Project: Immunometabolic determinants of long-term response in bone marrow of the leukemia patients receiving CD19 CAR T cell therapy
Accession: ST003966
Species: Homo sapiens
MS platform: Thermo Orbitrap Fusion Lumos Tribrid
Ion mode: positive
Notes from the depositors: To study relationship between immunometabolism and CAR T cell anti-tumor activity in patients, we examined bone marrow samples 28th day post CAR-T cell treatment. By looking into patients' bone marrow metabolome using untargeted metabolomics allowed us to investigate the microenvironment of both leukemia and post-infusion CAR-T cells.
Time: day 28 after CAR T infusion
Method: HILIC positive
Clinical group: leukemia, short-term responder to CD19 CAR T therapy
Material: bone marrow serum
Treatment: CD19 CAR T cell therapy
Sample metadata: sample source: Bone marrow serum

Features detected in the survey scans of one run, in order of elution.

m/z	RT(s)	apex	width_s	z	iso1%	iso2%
633.3986	255	4.5e5	22	-	-	-
112.7691	255	3.2e5	10	-	-	-
217.1047	255	3.1e5	13	-	-	-
235.9734	255	3.4e5	21	-	-	-
118.1226	255	2.3e5	6	-	-	-
609.3983	256	1.7e6	26	-	-	-
178.2872	256	1.2e6	3	-	-	-
291.0452	256	3.7e5	23	-	-	-
86.0712	256	5.4e5	22	-	-	-
227.1120	256	4.5e5	11	-	-	-
399.1622	256	4.0e5	17	-	-	-
172.1193	256	2.6e5	22	-	-	-
114.0776	257	1.0e6	6	-	-	-
396.0843	257	3.8e5	18	-	-	-
203.1835	257	8.5e5	12	-	-	-
610.4018	257	6.1e5	26	-	-	-
637.4293	257	4.2e5	26	-	-	-
116.0661	258	4.9e5	19	-	-	-
217.0145	259	2.2e5	7	-	-	-
124.0869	259	1.7e6	7	-	-	-
251.1082	260	3.9e5	12	-	-	-
126.0913	260	2.9e5	60	-	-	-
104.1070	260	9.1e5	10	-	-	-
256.1756	260	1.9e5	6	-	-	-
112.0506	261	1.2e6	6	-	-	-
499.3850	261	2.4e5	11	-	-	-
287.1081	261	1.8e5	6	-	-	-
211.9930	261	1.7e5	9	-	-	-
111.0553	262	1.2e6	5	-	-	-
129.0658	262	1.1e6	7	-	-	-
101.1073	263	3.6e5	33	-	-	-
142.1227	263	2.2e5	10	-	-	-
138.0522	263	1.7e5	4	-	-	-
112.0505	263	1.6e6	3	-	-	-
142.0862	263	6.4e5	13	-	-	-
286.1035	264	1.0e6	12	-	-	-
232.9982	264	2.7e5	27	-	-	-
138.0427	264	1.5e6	7	-	-	-
154.0611	264	1.4e6	10	-	-	-
129.0658	264	1.4e6	2	-	-	-
591.3176	264	1.9e5	5	-	-	-
159.0277	265	1.6e6	10	-	-	-
114.0912	265	9.4e5	7	-	-	-
81.0447	265	7.1e5	17	-	-	-
119.0352	265	2.5e5	10	-	-	-
124.0757	265	1.8e5	19	-	-	-
313.2737	265	1.8e5	2	-	-	-
180.1020	265	1.7e5	35	-	-	-
111.0553	266	1.7e6	4	-	-	-
306.0053	266	1.4e6	9	1	19	-
273.0844	266	1.0e6	9	-	-	-
97.0760	266	8.2e5	4	-	-	-
496.3743	266	3.2e5	8	-	-	-
154.0723	266	2.9e5	12	-	-	-
100.0757	266	2.5e5	51	-	-	-
172.1332	266	2.2e5	46	-	-	-
171.1492	266	6.2e5	63	-	-	-
165.1134	266	4.8e5	51	-	-	-
110.0349	266	3.1e5	10	-	-	-
537.1914	266	1.9e5	39	-	-	-
104.9923	267	5.2e5	3	-	-	-
268.9985	267	3.3e5	13	-	-	-
575.2557	267	2.5e5	25	-	-	-
129.0658	267	1.5e6	3	-	-	-
232.0639	268	3.0e5	15	-	-	-
279.1421	268	4.5e5	37	-	-	-
264.1749	268	3.0e5	12	-	-	-
354.3367	268	1.8e5	21	-	-	-
129.0658	269	1.6e6	3	-	-	-
178.2882	269	8.1e5	3	-	-	-
121.0647	269	3.5e5	44	-	-	-
533.2547	270	7.6e5	51	-	-	-
156.1383	270	2.5e5	37	-	-	-
248.1282	270	2.9e5	41	-	-	-
591.3182	270	1.7e5	15	-	-	-
271.0143	271	3.2e5	9	-	-	-
264.1463	271	2.4e5	30	-	-	-
177.0911	271	2.2e5	41	-	-	-
122.0712	271	7.5e5	17	-	-	-
247.0883	271	1.8e5	50	-	-	-
296.1318	271	1.8e5	13	-	-	-
129.0658	272	1.4e6	4	-	-	-
108.0556	272	1.3e6	9	-	-	-
137.0709	272	3.3e5	45	-	-	-
287.1100	272	1.9e5	14	-	-	-
774.5638	272	1.7e5	13	-	-	-
388.2543	272	1.7e5	7	-	-	-
234.1491	272	1.7e5	50	-	-	-
149.0961	272	1.3e6	46	1	12	-
81.0447	272	9.2e5	8	-	-	-
99.0553	272	5.3e5	49	-	-	-
490.2801	272	5.0e5	44	-	-	-
319.2845	272	2.2e5	43	-	-	-
130.0863	272	1.8e5	31	-	-	-
266.1387	273	1.0e6	47	-	-	-
173.0710	273	4.1e5	33	-	-	-
280.1543	273	2.9e5	52	-	-	-
149.0710	273	1.9e5	52	-	-	-
198.0622	274	8.5e5	15	-	-	-
229.0038	274	8.1e5	39	-	-	-
